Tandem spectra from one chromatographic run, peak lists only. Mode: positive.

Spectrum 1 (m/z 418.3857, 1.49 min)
strong (>30%): 256.2622 330.3272 109.0977 418.3820 256.2757 400.3883
medium (5-30%): 256.2847 312.3335 329.9544 400.3630

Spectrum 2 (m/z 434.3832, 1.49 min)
strong (>30%): 434.3810 89.0559 133.0874 135.0921 184.0626 328.3355
medium (5-30%): 45.0322 90.0613 98.9828 179.1110 328.3050

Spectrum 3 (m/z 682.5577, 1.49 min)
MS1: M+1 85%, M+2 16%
strong (>30%): 682.5574 264.2805

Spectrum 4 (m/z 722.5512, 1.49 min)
strong (>30%): 359.2314 359.2713 364.2801

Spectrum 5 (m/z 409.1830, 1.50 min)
strong (>30%): 90.0653 169.0300 196.1216

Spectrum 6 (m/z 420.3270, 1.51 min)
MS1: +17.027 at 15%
strong (>30%): 202.1797 170.0693

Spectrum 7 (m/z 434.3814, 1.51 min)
strong (>30%): 434.3839 89.0573
medium (5-30%): 90.0573 133.0841 134.0895 135.0872 177.1025 328.3279 372.3489 417.2675

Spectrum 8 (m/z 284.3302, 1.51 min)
strong (>30%): 155.0890 45.0331 60.0774 89.0573 210.0597 43.0525 57.0696 88.0695 136.0624 152.1040 165.0690 209.0446 211.0670 220.0827 238.0746 238.0984 239.0730 267.0566

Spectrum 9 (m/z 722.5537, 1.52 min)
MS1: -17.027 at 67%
strong (>30%): 359.2582 184.0703 359.2821 364.2508

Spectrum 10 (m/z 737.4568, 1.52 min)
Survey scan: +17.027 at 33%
strong (>30%): 719.4399 737.4661 719.4700 719.4248
medium (5-30%): 160.0419 335.0897 335.1129 560.3971 560.4237 722.5490

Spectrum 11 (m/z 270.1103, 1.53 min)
strong (>30%): 57.0685 71.0821 88.0747 93.0706 106.0662 123.0594 131.0784 158.1454 169.9631

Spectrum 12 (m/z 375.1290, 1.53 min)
strong (>30%): 243.0876 161.0924 327.3333 327.3434 357.1093

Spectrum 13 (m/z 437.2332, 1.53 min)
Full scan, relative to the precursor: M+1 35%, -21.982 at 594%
strong (>30%): 437.2267
medium (5-30%): 437.1739

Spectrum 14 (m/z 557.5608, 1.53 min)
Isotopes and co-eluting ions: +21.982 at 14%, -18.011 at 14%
strong (>30%): 89.0626 177.0988 256.2668 284.2966 399.0372

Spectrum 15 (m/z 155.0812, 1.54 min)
strong (>30%): 43.0175 128.0475 41.0398 55.0527 65.0334 67.0512 80.0467 80.9683 81.0430 81.0683 82.0607 94.0357 98.9871 101.0360 110.0421 111.0631 123.0533

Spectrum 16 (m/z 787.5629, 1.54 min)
strong (>30%): 184.0724
medium (5-30%): 185.0747
weak (<5%): 86.0934 134.0555 785.1356

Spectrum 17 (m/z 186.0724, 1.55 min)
strong (>30%): 84.0495 57.0707 69.0321 74.0978 84.0392 130.1503 130.1599 131.0608

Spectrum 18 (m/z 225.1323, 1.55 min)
strong (>30%): 45.0313 105.0282 141.0627

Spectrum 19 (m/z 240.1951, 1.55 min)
strong (>30%): 45.0341 81.0657 107.0526 149.0263

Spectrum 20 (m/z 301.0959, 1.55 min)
strong (>30%): 137.0659 136.0625 89.0574 90.0574
medium (5-30%): 45.0313 69.0321 83.0861 107.0730 133.1021 134.0783 134.0880 168.1089 283.2789

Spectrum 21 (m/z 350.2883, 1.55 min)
strong (>30%): 244.2218 244.2350 288.2483 350.2834 45.0332 88.0709 89.0574 97.0935 186.1046 200.1988 330.3098

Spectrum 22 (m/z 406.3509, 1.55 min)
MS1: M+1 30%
strong (>30%): 406.3466 300.3006
medium (5-30%): 344.3179 344.2970
weak (<5%): 70.0610 132.0989 176.1167 256.2468 256.2671 359.3730

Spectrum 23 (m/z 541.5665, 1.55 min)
strong (>30%): 256.2648 284.2968 256.2513 312.3315 133.0827 134.0848 312.3116 340.3425 406.3409

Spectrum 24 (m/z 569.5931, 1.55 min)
strong (>30%): 184.0705 284.2921 569.5862 256.2446 256.2625

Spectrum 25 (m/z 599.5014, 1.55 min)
strong (>30%): 599.4949 133.0811

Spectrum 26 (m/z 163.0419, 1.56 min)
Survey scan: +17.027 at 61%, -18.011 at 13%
strong (>30%): 45.0332 55.0527 84.0456 130.0653 135.0465 80.0479 84.0752 86.0491 117.0520 120.0801 134.0538 135.0579

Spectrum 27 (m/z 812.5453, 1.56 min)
strong (>30%): 184.0723 184.0876 754.4956
medium (5-30%): 753.4461 753.4924 753.5155

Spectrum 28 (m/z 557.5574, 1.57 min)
strong (>30%): 557.5568
medium (5-30%): 256.2557 284.2967 415.0034 89.0574 284.2754 312.3189 371.2140 371.2303 372.2354 399.0486 416.2782

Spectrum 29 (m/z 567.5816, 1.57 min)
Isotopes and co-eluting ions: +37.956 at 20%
strong (>30%): 256.2557 338.3388 256.2737 433.1552

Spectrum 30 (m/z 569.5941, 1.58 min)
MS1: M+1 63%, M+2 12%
strong (>30%): 340.3709 569.5995 256.2647 284.2920 312.3214 184.0704 256.2805 338.3440 340.3450 400.0149

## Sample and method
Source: Homo sapiens
Instrument: ABI Sciex 6600 TripleTOF
Study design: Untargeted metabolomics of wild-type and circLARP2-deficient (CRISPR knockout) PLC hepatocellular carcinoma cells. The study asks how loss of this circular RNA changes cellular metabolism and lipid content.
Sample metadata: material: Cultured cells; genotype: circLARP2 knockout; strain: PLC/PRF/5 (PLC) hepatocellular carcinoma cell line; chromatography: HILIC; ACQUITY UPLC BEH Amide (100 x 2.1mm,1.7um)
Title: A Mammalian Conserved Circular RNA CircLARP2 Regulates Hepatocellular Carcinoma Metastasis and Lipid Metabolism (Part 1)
